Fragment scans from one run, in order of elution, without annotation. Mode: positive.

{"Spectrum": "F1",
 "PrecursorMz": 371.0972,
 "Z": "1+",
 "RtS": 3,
 "peak_list": [[91.0567, 13], [111.0431, 3], [124.1180, 1], [129.0537, 4], [134.0252, 1], [147.0657, 1], [149.0439, 3], [165.0853, 1], [167.0538, 2], [266.9983, 6], [267.9981, 1], [268.9767, 8], [281.0489, 4], [285.0076, 100], [299.0595, 6], [339.0384, 3], [355.0668, 38]]}

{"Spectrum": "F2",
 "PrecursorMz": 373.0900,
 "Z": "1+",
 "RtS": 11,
 "peak_list": [[187.0769, 14], [227.0933, 5], [245.1349, 3], [254.3000, 4], [269.2102, 3], [283.1787, 9], [284.2859, 3], [285.0849, 3], [311.1465, 3], [313.1578, 3], [327.0300, 4], [331.9894, 3], [337.1780, 4], [345.2993, 3], [354.4120, 5], [355.2060, 26], [356.1716, 8], [357.0519, 100]]}

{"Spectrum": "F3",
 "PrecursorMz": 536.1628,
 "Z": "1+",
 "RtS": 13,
 "peak_list": [[91.0571, 2], [149.0440, 44], [167.0544, 14], [221.0829, 10], [223.0623, 9], [225.0418, 4], [239.0935, 6], [281.0495, 67], [283.0294, 2], [299.0599, 100], [326.9633, 3], [341.0156, 8], [344.9741, 26], [355.0669, 2], [359.0262, 15], [415.0338, 38], [503.1043, 1], [520.9151, 1]]}

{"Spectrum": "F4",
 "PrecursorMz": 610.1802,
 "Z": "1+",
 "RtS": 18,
 "peak_list": [[91.0568, 3], [149.0437, 13], [167.0548, 3], [184.0723, 2], [221.0827, 26], [225.0411, 2], [239.0933, 15], [266.9972, 2], [268.9764, 2], [281.0492, 14], [285.0077, 35], [299.0599, 20], [344.9740, 5], [355.0673, 100], [400.9818, 9], [415.0335, 9], [418.9926, 6], [425.3204, 2]]}

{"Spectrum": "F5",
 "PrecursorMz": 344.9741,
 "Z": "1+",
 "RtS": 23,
 "peak_list": [[199.1105, 3], [213.1735, 6], [227.0833, 4], [231.1156, 3], [239.0700, 2], [241.1691, 4], [283.2356, 3], [285.0804, 5], [299.1344, 4], [301.1307, 5], [309.1716, 4], [313.2122, 2], [315.1374, 3], [317.0718, 3], [326.2461, 16], [327.1125, 100], [328.0978, 10], [328.9527, 13]]}

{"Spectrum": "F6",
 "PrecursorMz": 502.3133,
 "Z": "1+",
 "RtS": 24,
 "peak_list": [[119.0848, 100], [121.0283, 47], [133.0855, 40], [137.9773, 27], [142.8423, 31], [171.1153, 29], [178.8289, 27], [184.0724, 81], [203.1768, 37], [208.7645, 26], [290.7340, 30], [306.7157, 29], [361.2699, 100], [378.3588, 34], [409.9450, 30], [459.2423, 34], [474.3912, 27], [485.1231, 76]]}

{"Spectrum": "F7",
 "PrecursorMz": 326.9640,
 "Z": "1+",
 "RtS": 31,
 "peak_list": [[89.0711, 6], [133.0199, 19], [177.0704, 9], [221.0656, 8], [239.1208, 7], [250.9909, 67], [252.0607, 9], [253.1172, 10], [267.1309, 8], [269.2074, 8], [280.1236, 8], [281.1020, 10], [283.0909, 9], [291.1426, 7], [308.1844, 65], [309.1464, 100], [310.1196, 11], [318.2715, 7]]}

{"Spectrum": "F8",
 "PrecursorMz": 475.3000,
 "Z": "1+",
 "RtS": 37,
 "peak_list": [[363.1916, 10], [413.2477, 7], [415.1977, 17], [416.1865, 40], [417.2001, 4], [419.2026, 100], [431.2311, 12], [432.4942, 6], [439.1615, 10], [440.2452, 6], [447.2997, 5], [453.2120, 6], [457.2473, 88], [458.1856, 27], [459.3204, 4], [463.6627, 12], [466.0429, 18], [466.7190, 11]]}

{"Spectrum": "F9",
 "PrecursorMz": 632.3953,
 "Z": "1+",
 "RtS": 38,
 "peak_list": [[469.2602, 10], [521.1481, 11], [534.4495, 9], [545.2661, 10], [572.3079, 9], [576.9796, 9], [587.6734, 9], [588.3265, 17], [596.1195, 16], [597.3352, 44], [610.1918, 9], [613.4072, 11], [614.3552, 100], [615.3873, 97], [616.4335, 11], [619.9092, 16], [620.8381, 16], [623.5739, 65]]}

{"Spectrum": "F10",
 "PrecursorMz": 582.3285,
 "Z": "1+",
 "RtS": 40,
 "peak_list": [[283.2280, 7], [469.3478, 5], [481.2883, 7], [484.3158, 6], [509.3929, 5], [513.5767, 6], [520.2095, 6], [522.3456, 9], [538.3443, 11], [539.4329, 6], [546.3633, 9], [547.3151, 18], [560.6625, 6], [564.2842, 100], [565.3344, 54], [566.1605, 7], [570.9393, 15], [573.1674, 16]]}

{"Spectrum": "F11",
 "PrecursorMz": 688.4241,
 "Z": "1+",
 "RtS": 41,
 "peak_list": [[430.9988, 12], [432.0501, 15], [433.0830, 17], [503.2679, 13], [533.7123, 12], [590.4312, 13], [595.0219, 9], [628.3245, 14], [635.5195, 11], [644.4573, 25], [645.4565, 13], [653.4351, 17], [658.0231, 13], [666.0638, 11], [670.3935, 100], [671.4395, 85], [679.6625, 29], [682.0547, 11]]}

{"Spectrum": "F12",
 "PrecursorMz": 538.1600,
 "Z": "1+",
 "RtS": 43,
 "peak_list": [[149.0438, 76], [151.0402, 16], [167.0544, 23], [221.0821, 11], [281.0488, 62], [282.0498, 30], [283.0460, 49], [299.0595, 83], [300.0600, 37], [301.0566, 100], [344.9738, 12], [346.9712, 32], [353.2668, 11], [361.0232, 18], [417.0317, 57], [460.9471, 14], [521.9130, 27], [522.9148, 17]]}

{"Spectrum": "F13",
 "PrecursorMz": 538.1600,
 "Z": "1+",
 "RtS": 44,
 "peak_list": [[281.0386, 9], [282.0231, 5], [283.0714, 10], [339.3289, 3], [353.2812, 3], [433.2210, 4], [477.4203, 2], [494.4328, 2], [501.4157, 2], [502.3064, 2], [503.3174, 2], [505.0917, 45], [516.0096, 2], [519.6979, 14], [520.5201, 34], [521.1689, 100], [521.9451, 4], [529.4725, 6]]}

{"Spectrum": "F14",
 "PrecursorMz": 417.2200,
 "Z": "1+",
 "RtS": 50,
 "peak_list": [[119.0273, 40], [120.0366, 27], [121.0994, 7], [279.0641, 5], [295.1726, 5], [296.0985, 8], [297.1863, 7], [357.1676, 6], [361.1502, 5], [373.1415, 11], [381.3254, 11], [388.2338, 5], [399.2268, 100], [400.2269, 18], [401.0299, 9], [408.0911, 15], [408.9999, 6], [411.0400, 6]]}

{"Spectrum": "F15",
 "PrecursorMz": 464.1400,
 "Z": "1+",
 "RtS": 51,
 "peak_list": [[124.1474, 23], [128.8677, 21], [202.1855, 22], [250.9222, 21], [278.9266, 21], [292.8586, 22], [332.9947, 24], [404.9381, 100], [444.2096, 26], [445.9991, 48], [446.3440, 23]]}

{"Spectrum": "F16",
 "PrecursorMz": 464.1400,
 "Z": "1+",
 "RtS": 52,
 "peak_list": [[197.0054, 6], [198.0535, 8], [391.2308, 7], [404.1140, 5], [405.2895, 14], [406.1450, 5], [415.9368, 6], [420.2576, 6], [421.2612, 7], [427.4142, 5], [428.2120, 8], [429.2460, 7], [445.5383, 18], [446.2297, 100], [447.0914, 84], [448.0751, 6], [455.1750, 19], [455.7953, 13]]}

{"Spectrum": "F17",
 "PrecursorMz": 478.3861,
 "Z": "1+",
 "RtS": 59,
 "peak_list": [[337.3178, 18], [371.1530, 6], [372.9966, 6], [416.2692, 10], [418.9673, 7], [421.3040, 7], [422.2742, 8], [434.0646, 8], [434.6860, 7], [442.3422, 6], [443.3162, 15], [447.9662, 7], [460.1765, 93], [461.1435, 100], [462.0081, 8], [463.7398, 7], [469.0381, 16], [469.8342, 12]]}

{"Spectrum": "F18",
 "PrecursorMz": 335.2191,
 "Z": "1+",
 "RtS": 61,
 "peak_list": [[90.9187, 3], [95.0848, 4], [124.8668, 2], [149.0217, 4], [160.9063, 3], [317.2029, 5], [335.2163, 100]]}

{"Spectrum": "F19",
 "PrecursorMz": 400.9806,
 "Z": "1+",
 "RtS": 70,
 "peak_list": [[199.0636, 14], [201.0912, 18], [255.2503, 12], [271.1469, 10], [283.3452, 21], [299.2005, 19], [300.2045, 49], [301.1645, 19], [340.6988, 16], [357.1330, 20], [364.7135, 13], [365.3332, 11], [370.8996, 10], [373.1936, 10], [383.2339, 100], [384.0910, 19], [385.9292, 34], [392.3346, 18]]}

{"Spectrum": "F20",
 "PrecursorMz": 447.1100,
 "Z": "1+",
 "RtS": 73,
 "peak_list": [[141.1268, 3], [289.2408, 3], [307.1176, 2], [342.9588, 5], [375.2397, 2], [387.1535, 3], [401.2290, 2], [403.2618, 3], [412.0468, 2], [415.4290, 3], [416.2805, 4], [419.2461, 2], [428.3820, 5], [429.1412, 27], [430.1080, 12], [431.0703, 100], [438.0565, 2], [438.8085, 2]]}

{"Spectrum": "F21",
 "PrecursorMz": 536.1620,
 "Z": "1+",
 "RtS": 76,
 "peak_list": [[91.0568, 2], [149.0439, 47], [167.0543, 14], [221.0827, 11], [223.0620, 8], [225.0415, 4], [239.0934, 6], [281.0494, 70], [283.0280, 2], [299.0598, 100], [326.9632, 4], [341.0156, 8], [344.9739, 25], [355.0654, 2], [359.0263, 17], [415.0337, 38], [503.0988, 2], [520.9150, 7]]}

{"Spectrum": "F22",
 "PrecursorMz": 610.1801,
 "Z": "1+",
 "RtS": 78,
 "peak_list": [[91.0568, 13], [149.0436, 34], [167.0545, 9], [184.0721, 3], [221.0826, 47], [225.0407, 4], [239.0933, 24], [266.9976, 7], [268.9763, 7], [281.0490, 22], [285.0074, 100], [299.0594, 37], [336.7277, 2], [344.9741, 13], [355.0668, 81], [400.9810, 21], [418.9912, 13], [560.4073, 2]]}

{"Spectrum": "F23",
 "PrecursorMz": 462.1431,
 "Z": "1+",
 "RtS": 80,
 "peak_list": [[344.9648, 2], [384.3358, 2], [399.2641, 2], [401.1598, 2], [402.3106, 4], [404.3945, 2], [416.2884, 2], [417.1993, 4], [418.1597, 2], [420.3221, 2], [427.0224, 6], [431.1228, 3], [432.2254, 4], [444.1167, 35], [445.0896, 100], [446.0048, 2], [452.7408, 6], [453.7798, 10]]}

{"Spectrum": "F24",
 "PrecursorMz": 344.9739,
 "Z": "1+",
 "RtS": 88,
 "peak_list": [[231.2014, 2], [233.0543, 5], [249.1545, 2], [271.1592, 2], [282.1098, 2], [299.2191, 2], [300.2694, 2], [301.1798, 5], [303.0667, 2], [309.3249, 4], [310.1973, 2], [313.1921, 4], [315.0692, 5], [317.1013, 3], [326.2408, 13], [327.1109, 100], [328.1794, 10], [328.9715, 14]]}

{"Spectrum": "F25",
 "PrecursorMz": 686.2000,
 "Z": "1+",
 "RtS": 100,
 "peak_list": [[340.9563, 6], [343.0558, 13], [355.0445, 18], [355.9625, 10], [356.9921, 22], [429.0471, 58], [430.0786, 27], [431.0442, 100], [501.5497, 6], [588.4816, 9], [645.2940, 7], [664.2075, 6], [665.9748, 6], [668.2432, 39], [669.0576, 25], [674.4752, 67], [675.4150, 6], [676.8701, 6]]}

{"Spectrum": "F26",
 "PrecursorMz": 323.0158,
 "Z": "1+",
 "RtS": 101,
 "peak_list": [[210.8593, 8], [221.9875, 6], [233.2401, 6], [249.1655, 7], [263.0208, 8], [267.1182, 11], [277.1661, 11], [278.1980, 14], [279.1270, 6], [281.0057, 5], [287.1960, 10], [288.0473, 6], [291.7372, 9], [295.1838, 10], [304.2092, 12], [305.1322, 100], [305.9901, 18], [314.7563, 6]]}

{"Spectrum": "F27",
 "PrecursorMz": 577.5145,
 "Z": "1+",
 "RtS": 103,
 "peak_list": [[239.2375, 21], [247.2621, 15], [265.2539, 24], [321.2279, 17], [479.3900, 16], [503.2320, 11], [533.2576, 17], [534.2133, 11], [535.0480, 15], [542.4658, 12], [543.1905, 14], [559.2542, 100], [560.2910, 70], [561.1022, 44], [565.8895, 13], [566.7972, 24], [568.6207, 67], [569.4498, 26]]}

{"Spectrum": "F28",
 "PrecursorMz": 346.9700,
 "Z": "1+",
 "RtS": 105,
 "peak_list": [[108.0344, 11], [136.1170, 3], [233.1373, 3], [245.0692, 5], [248.9820, 4], [267.2844, 3], [283.1714, 4], [285.1555, 3], [287.1662, 7], [301.2120, 4], [303.1860, 4], [304.7957, 5], [311.3301, 8], [319.2243, 7], [328.4036, 11], [329.0959, 100], [330.0055, 8], [338.2224, 6]]}

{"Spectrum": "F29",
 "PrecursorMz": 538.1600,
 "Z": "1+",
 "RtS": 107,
 "peak_list": [[281.0681, 9], [282.0135, 5], [283.0196, 10], [339.3687, 3], [353.3984, 2], [433.1986, 4], [477.4216, 2], [494.2380, 2], [503.7115, 3], [505.0822, 39], [510.9114, 1], [519.4296, 5], [520.3065, 30], [521.1333, 100], [521.7954, 6], [522.8287, 1], [528.8947, 2], [529.8732, 5]]}

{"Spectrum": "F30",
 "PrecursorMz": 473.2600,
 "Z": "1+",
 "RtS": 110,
 "peak_list": [[341.2942, 8], [357.2551, 8], [375.2767, 7], [397.4007, 9], [399.2313, 11], [413.0659, 37], [417.2960, 31], [429.1677, 24], [430.4604, 9], [431.1188, 28], [443.2901, 7], [451.0769, 7], [455.1964, 100], [456.1884, 46], [457.0035, 12], [458.4694, 7], [463.9393, 23], [464.9847, 16]]}

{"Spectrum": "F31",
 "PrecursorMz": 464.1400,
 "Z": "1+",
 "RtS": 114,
 "peak_list": [[197.0053, 6], [280.2517, 4], [330.1689, 3], [339.2637, 4], [348.3341, 6], [366.7454, 6], [375.4356, 5], [382.3007, 5], [404.2238, 7], [405.3311, 4], [429.2953, 14], [432.6524, 8], [442.0013, 7], [446.1302, 100], [447.2272, 58], [453.1489, 3], [455.3348, 20], [456.0800, 4]]}

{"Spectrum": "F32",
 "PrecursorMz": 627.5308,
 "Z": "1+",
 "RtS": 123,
 "peak_list": [[203.0613, 4], [269.2074, 6], [341.2572, 100], [442.3434, 10], [477.3904, 3], [529.3397, 4], [584.2437, 5], [591.4303, 5], [599.3198, 3], [601.9565, 3], [606.6501, 4], [609.3474, 20], [610.2579, 21], [611.2241, 7], [615.7412, 20], [616.7057, 3], [618.8052, 3], [619.6609, 6]]}

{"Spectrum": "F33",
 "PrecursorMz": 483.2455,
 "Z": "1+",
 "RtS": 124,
 "peak_list": [[171.1389, 4], [199.0651, 4], [227.0855, 9], [313.3211, 4], [337.2509, 3], [358.2166, 3], [415.1943, 71], [423.3843, 8], [437.3572, 4], [439.4156, 5], [440.3264, 5], [447.1172, 10], [448.1213, 7], [455.2229, 4], [465.1384, 100], [466.0960, 24], [467.0121, 4], [474.4902, 14]]}

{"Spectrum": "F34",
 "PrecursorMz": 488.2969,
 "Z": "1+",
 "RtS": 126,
 "peak_list": [[119.0582, 5], [295.1208, 6], [390.2692, 7], [400.9828, 31], [415.2041, 100], [425.9121, 8], [429.3254, 7], [444.2312, 16], [445.3405, 14], [448.1943, 5], [453.1363, 9], [454.8709, 5], [458.2656, 14], [460.2777, 7], [470.2337, 77], [471.2538, 56], [479.5029, 9], [483.9918, 6]]}

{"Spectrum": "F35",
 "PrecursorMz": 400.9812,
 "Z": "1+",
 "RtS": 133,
 "peak_list": [[213.0774, 6], [273.2402, 7], [299.2550, 21], [300.2152, 29], [301.2137, 24], [311.1931, 8], [324.9364, 6], [327.1555, 7], [341.0693, 13], [342.0492, 9], [355.2679, 8], [364.2004, 7], [365.2953, 15], [373.1175, 8], [382.3277, 7], [383.2039, 100], [384.2387, 12], [385.8433, 35]]}

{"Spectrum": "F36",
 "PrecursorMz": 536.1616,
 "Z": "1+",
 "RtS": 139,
 "peak_list": [[91.0569, 2], [149.0438, 44], [167.0542, 13], [221.0827, 11], [223.0619, 8], [225.0414, 3], [239.0933, 4], [281.0493, 65], [283.0291, 2], [297.0807, 1], [299.0597, 100], [326.9626, 3], [341.0157, 8], [344.9736, 23], [355.0674, 2], [359.0258, 13], [415.0334, 35], [520.9148, 9]]}

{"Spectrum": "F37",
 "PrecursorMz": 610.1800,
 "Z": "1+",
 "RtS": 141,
 "peak_list": [[91.0569, 12], [149.0437, 39], [167.0541, 10], [184.0722, 3], [221.0826, 49], [225.0412, 7], [239.0928, 24], [266.9975, 7], [268.9760, 9], [281.0489, 25], [285.0074, 100], [299.0595, 41], [344.9738, 14], [355.0670, 85], [400.9812, 18], [415.0334, 4], [418.9929, 14], [425.3217, 3]]}

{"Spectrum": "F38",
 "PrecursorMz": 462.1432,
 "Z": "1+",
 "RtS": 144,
 "peak_list": [[333.2731, 2], [345.2738, 3], [372.3173, 1], [377.4189, 1], [402.9320, 2], [416.3029, 2], [417.2419, 3], [418.1987, 2], [420.3249, 3], [427.2753, 4], [434.1754, 2], [440.0506, 1], [443.3677, 4], [444.1882, 30], [445.1096, 100], [445.7726, 2], [453.3223, 7], [456.3488, 3]]}

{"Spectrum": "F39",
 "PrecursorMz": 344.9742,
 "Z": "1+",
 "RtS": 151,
 "peak_list": [[226.2419, 2], [233.1368, 1], [269.1198, 1], [285.0175, 1], [289.2355, 2], [298.3455, 2], [299.1586, 3], [301.1214, 3], [303.0911, 1], [309.2039, 1], [313.2403, 6], [314.1163, 1], [315.0897, 5], [317.1784, 4], [326.1135, 13], [327.0998, 100], [328.2453, 9], [328.9610, 10]]}

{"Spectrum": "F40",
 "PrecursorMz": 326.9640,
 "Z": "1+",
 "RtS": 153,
 "peak_list": [[95.0850, 1], [98.9835, 55], [109.0998, 1], [120.0460, 1], [133.0843, 1], [153.0683, 2], [174.9911, 13], [203.1201, 1], [233.0345, 4], [251.0437, 2], [268.9777, 2], [280.8079, 1], [285.0082, 3], [297.0080, 1], [308.0592, 3], [309.2160, 1], [311.9370, 2], [326.9610, 100]]}

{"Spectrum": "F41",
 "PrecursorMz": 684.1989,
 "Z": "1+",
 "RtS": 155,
 "peak_list": [[98.9614, 4], [149.0436, 19], [167.0536, 5], [187.0948, 4], [221.0827, 28], [222.0413, 6], [224.9991, 4], [225.0414, 20], [239.0931, 13], [281.0493, 13], [285.0074, 20], [299.0598, 13], [341.0150, 62], [355.0671, 47], [359.0256, 100], [400.9815, 6], [405.3945, 5], [429.0850, 26]]}

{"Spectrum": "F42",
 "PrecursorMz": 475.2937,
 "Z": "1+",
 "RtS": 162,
 "peak_list": [[295.1682, 1], [363.1677, 8], [377.1960, 2], [413.3130, 1], [415.1986, 6], [416.2218, 15], [419.2163, 100], [431.1372, 5], [432.1564, 5], [433.1833, 2], [437.1588, 1], [440.3328, 1], [457.1895, 16], [458.0803, 9], [459.1712, 2], [463.0708, 1], [466.2954, 4], [467.3293, 1]]}

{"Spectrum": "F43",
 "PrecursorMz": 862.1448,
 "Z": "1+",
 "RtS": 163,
 "peak_list": [[475.2636, 7], [541.1223, 5], [677.5813, 14], [721.6095, 7], [735.3975, 9], [741.4786, 6], [754.3237, 23], [769.3113, 5], [775.6976, 6], [806.4316, 9], [809.3469, 10], [827.1839, 67], [841.1308, 8], [843.3638, 11], [844.3777, 48], [845.1172, 100], [848.1613, 16], [853.0030, 6]]}

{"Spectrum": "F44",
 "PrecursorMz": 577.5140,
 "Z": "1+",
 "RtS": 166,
 "peak_list": [[239.2496, 4], [247.2108, 5], [265.2421, 10], [479.3699, 4], [515.2783, 4], [533.0631, 9], [541.2099, 4], [542.4796, 4], [543.1146, 18], [555.5588, 5], [556.3764, 4], [559.1517, 40], [560.1806, 25], [561.0688, 100], [561.8763, 5], [565.7969, 6], [568.7766, 8], [569.3867, 11]]}

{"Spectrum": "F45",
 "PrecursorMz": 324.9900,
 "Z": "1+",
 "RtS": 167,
 "peak_list": [[165.0865, 64], [255.1568, 29], [269.1281, 59], [296.0259, 58], [297.0067, 53], [306.0273, 100], [307.0281, 29], [313.0036, 43]]}

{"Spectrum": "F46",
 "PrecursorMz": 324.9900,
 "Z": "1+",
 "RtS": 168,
 "peak_list": [[129.0071, 5], [209.0803, 6], [211.1285, 8], [236.0910, 5], [249.2305, 5], [250.1887, 5], [255.1882, 10], [265.1160, 9], [267.1702, 9], [269.1510, 19], [272.3106, 4], [279.2204, 6], [281.2311, 13], [290.2460, 7], [297.2135, 8], [306.1306, 14], [307.1481, 100], [308.1276, 28]]}

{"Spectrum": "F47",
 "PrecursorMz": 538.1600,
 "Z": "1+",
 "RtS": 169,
 "peak_list": [[149.0437, 81], [281.0486, 51], [282.0487, 25], [283.0464, 63], [299.0593, 82], [300.0603, 36], [301.0566, 100], [346.9710, 35], [361.0221, 21], [417.0313, 59], [460.9478, 24], [491.0827, 33], [492.0836, 27], [502.0521, 75], [509.0949, 27], [520.0765, 21], [521.9134, 35], [522.9102, 25]]}

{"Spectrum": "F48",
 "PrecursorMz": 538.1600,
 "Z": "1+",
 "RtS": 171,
 "peak_list": [[281.0035, 7], [282.0740, 5], [283.0119, 9], [339.3212, 3], [353.2329, 2], [433.2358, 3], [494.2109, 1], [502.1588, 2], [503.2246, 1], [505.0453, 37], [519.3958, 7], [520.1541, 32], [521.1186, 100], [522.0070, 5], [522.9474, 2], [528.9506, 2], [529.7820, 1]]}

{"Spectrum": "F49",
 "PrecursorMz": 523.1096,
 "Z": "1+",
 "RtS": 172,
 "peak_list": [[184.0378, 7], [391.2518, 2], [416.2727, 1], [425.3022, 2], [461.2754, 2], [462.2055, 1], [465.2251, 1], [479.3048, 1], [487.1769, 2], [492.1884, 1], [500.9255, 1], [504.4388, 12], [505.1332, 100], [506.3330, 10], [511.7898, 3], [513.7098, 2], [514.7706, 2]]}

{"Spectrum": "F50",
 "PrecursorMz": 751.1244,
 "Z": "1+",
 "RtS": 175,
 "peak_list": [[364.3012, 4], [365.2968, 2], [565.5195, 3], [567.4135, 2], [591.5950, 3], [599.4780, 3], [650.4390, 3], [653.4763, 4], [707.5369, 4], [715.2897, 5], [716.1807, 75], [717.3199, 3], [731.4116, 3], [732.7712, 20], [734.0419, 100], [734.7851, 4], [741.4369, 2], [745.7397, 2]]}

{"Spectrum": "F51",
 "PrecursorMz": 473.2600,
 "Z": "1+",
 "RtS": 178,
 "peak_list": [[354.1957, 15], [373.2738, 11], [375.4125, 11], [385.3696, 12], [387.3601, 11], [413.1534, 46], [416.2766, 11], [417.3390, 32], [427.9864, 11], [429.1442, 27], [430.1346, 18], [431.0868, 62], [451.1472, 27], [455.1887, 100], [456.1625, 86], [456.9481, 11], [464.1102, 17], [464.8664, 34]]}

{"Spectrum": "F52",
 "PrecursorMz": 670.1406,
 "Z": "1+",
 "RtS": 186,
 "peak_list": [[283.1566, 5], [496.2758, 5], [561.7866, 10], [571.5334, 8], [584.3485, 8], [605.7433, 5], [607.4703, 4], [610.4333, 8], [618.6075, 5], [626.3511, 7], [627.3193, 5], [635.3954, 5], [648.2158, 8], [649.3670, 5], [651.3781, 15], [652.5005, 41], [653.1423, 100], [660.9144, 13]]}

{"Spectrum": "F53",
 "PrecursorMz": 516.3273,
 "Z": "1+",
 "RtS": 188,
 "peak_list": [[380.0471, 8], [401.2975, 7], [417.2406, 15], [427.1599, 7], [433.4641, 8], [443.3265, 8], [457.1438, 11], [460.4330, 14], [462.8665, 14], [472.2487, 20], [473.1324, 26], [480.1581, 9], [481.1604, 28], [488.3501, 15], [498.1545, 81], [499.2253, 100], [500.2241, 13], [507.2253, 25]]}

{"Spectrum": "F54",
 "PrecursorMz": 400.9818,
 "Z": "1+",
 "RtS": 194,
 "peak_list": [[151.0231, 1], [384.9500, 2], [400.9814, 100]]}

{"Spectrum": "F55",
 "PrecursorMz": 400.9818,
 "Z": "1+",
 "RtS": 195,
 "peak_list": [[151.1361, 5], [201.1525, 8], [213.1913, 6], [299.1909, 10], [300.2021, 29], [301.2438, 15], [325.0057, 5], [329.1718, 11], [341.1688, 9], [357.2654, 15], [359.1951, 5], [365.3736, 12], [382.2315, 17], [383.2152, 100], [384.0702, 20], [385.9403, 47], [391.9405, 13], [392.7859, 11]]}

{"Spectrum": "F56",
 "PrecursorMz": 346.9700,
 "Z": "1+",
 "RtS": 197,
 "peak_list": [[94.8944, 3], [97.8705, 3], [108.0436, 100], [109.0472, 6], [225.1789, 3], [227.9362, 3], [239.0793, 6], [254.0435, 10], [269.9422, 3], [269.9774, 9], [271.9500, 3], [307.8624, 3], [311.0379, 9], [329.0495, 37], [346.9651, 5]]}

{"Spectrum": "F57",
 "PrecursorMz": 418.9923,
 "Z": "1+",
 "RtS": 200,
 "peak_list": [[127.0037, 10], [149.0131, 3], [275.1590, 16], [293.1948, 11], [359.1828, 7], [363.1880, 100], [373.1288, 4], [375.0183, 8], [377.2346, 5], [383.1011, 4], [391.3090, 4], [396.0270, 4], [400.4700, 22], [401.1653, 69], [402.1198, 16], [403.0952, 15], [410.0006, 9], [410.7035, 4]]}

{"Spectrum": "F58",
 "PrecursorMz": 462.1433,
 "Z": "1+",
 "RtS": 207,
 "peak_list": [[325.8773, 2], [344.7730, 1], [355.3370, 1], [376.8152, 1], [378.0536, 1], [402.0730, 2], [403.1548, 2], [417.2026, 2], [418.1020, 2], [426.2766, 2], [427.1268, 3], [429.1785, 1], [434.5326, 1], [444.1369, 17], [445.0936, 100], [446.0698, 2], [452.4908, 3], [453.4899, 3]]}

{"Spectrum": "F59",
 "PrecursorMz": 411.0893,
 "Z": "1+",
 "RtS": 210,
 "peak_list": [[231.2034, 8], [274.8465, 64], [299.3052, 10], [349.0388, 13], [350.3426, 10], [353.1448, 12], [354.0515, 8], [355.3915, 10], [365.2242, 23], [369.1760, 53], [375.2512, 12], [383.3406, 13], [388.1444, 8], [389.8464, 13], [392.3538, 13], [393.1752, 100], [394.3105, 32], [402.0243, 8]]}

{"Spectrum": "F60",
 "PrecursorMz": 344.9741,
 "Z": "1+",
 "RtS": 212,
 "peak_list": [[231.0937, 1], [241.2579, 1], [245.2673, 1], [281.2817, 1], [285.1812, 2], [299.2337, 2], [301.1613, 2], [309.1991, 3], [315.0974, 5], [317.1075, 1], [326.1424, 13], [327.1104, 100], [328.3310, 5], [328.9799, 17], [335.7824, 1], [336.7814, 1]]}

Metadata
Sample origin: Homo sapiens
MS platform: LTQ Orbitrap Velos
Study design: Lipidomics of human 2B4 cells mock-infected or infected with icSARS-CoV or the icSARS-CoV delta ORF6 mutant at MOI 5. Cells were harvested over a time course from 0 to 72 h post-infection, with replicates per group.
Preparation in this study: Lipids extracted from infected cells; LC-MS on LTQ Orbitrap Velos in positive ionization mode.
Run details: material: cells; method: lipidomics, positive ionization, LTQ Orbitrap Velos; time: 60 h post-infection; strain: 2B4; dose: MOI 5; treatment: icSARS-CoV delta ORF6 mutant infection
Title: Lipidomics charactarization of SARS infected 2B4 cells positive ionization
